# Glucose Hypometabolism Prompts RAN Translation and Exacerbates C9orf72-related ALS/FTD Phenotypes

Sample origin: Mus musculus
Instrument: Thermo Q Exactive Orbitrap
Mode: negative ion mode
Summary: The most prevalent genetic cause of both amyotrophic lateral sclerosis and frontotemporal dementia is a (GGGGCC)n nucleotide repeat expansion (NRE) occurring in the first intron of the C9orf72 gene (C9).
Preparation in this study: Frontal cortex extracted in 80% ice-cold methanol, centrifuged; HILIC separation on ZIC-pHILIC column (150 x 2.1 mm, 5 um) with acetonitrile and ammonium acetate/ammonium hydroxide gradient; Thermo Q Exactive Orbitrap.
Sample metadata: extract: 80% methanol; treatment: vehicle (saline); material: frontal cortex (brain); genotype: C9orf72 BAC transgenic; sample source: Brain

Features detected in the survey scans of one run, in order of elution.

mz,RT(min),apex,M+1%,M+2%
444.904,14.46,5.1e4,-,-
270.939,14.46,4.1e4,-,-
263.952,14.46,3.5e4,-,-
264.950,14.46,2.6e4,-,-
522.882,14.46,1.8e4,-,-
474.842,14.46,1.7e4,-,-
443.907,14.46,1.5e4,-,-
366.927,14.48,1.5e5,19,-
287.953,14.48,9.2e4,-,-
132.995,14.48,4.0e4,-,-
289.949,14.48,3.7e4,-,-
198.954,14.48,3.2e4,-,-
471.065,14.48,3.2e4,-,-
306.005,14.48,3.2e4,-,-
186.965,14.48,2.4e4,-,-
290.946,14.48,2.3e4,-,-
166.975,14.51,1.6e5,-,-
209.976,14.51,6.1e4,-,-
365.930,14.51,4.4e4,-,-
258.921,14.51,3.7e4,-,-
269.942,14.51,2.1e4,-,-
219.175,14.51,1.7e4,-,-
126.905,14.51,1.5e4,-,-
244.952,14.53,3.7e4,-,-
322.930,14.53,3.4e4,-,-
535.084,14.53,2.9e4,-,-
351.057,14.53,2.7e4,-,-
387.035,14.53,2.6e4,-,-
445.904,14.53,1.4e4,-,-
604.070,14.55,1.0e5,25,-
273.883,14.55,3.0e4,-,-
463.999,14.55,2.3e4,-,-
196.895,14.55,1.6e4,-,-
626.052,14.55,1.5e4,-,-
426.879,14.57,1.0e5,24,19
119.038,14.57,5.6e4,-,-
187.025,14.57,4.7e4,-,-
125.900,14.57,4.3e4,-,-
128.040,14.57,3.8e4,-,-
200.945,14.57,3.5e4,-,-
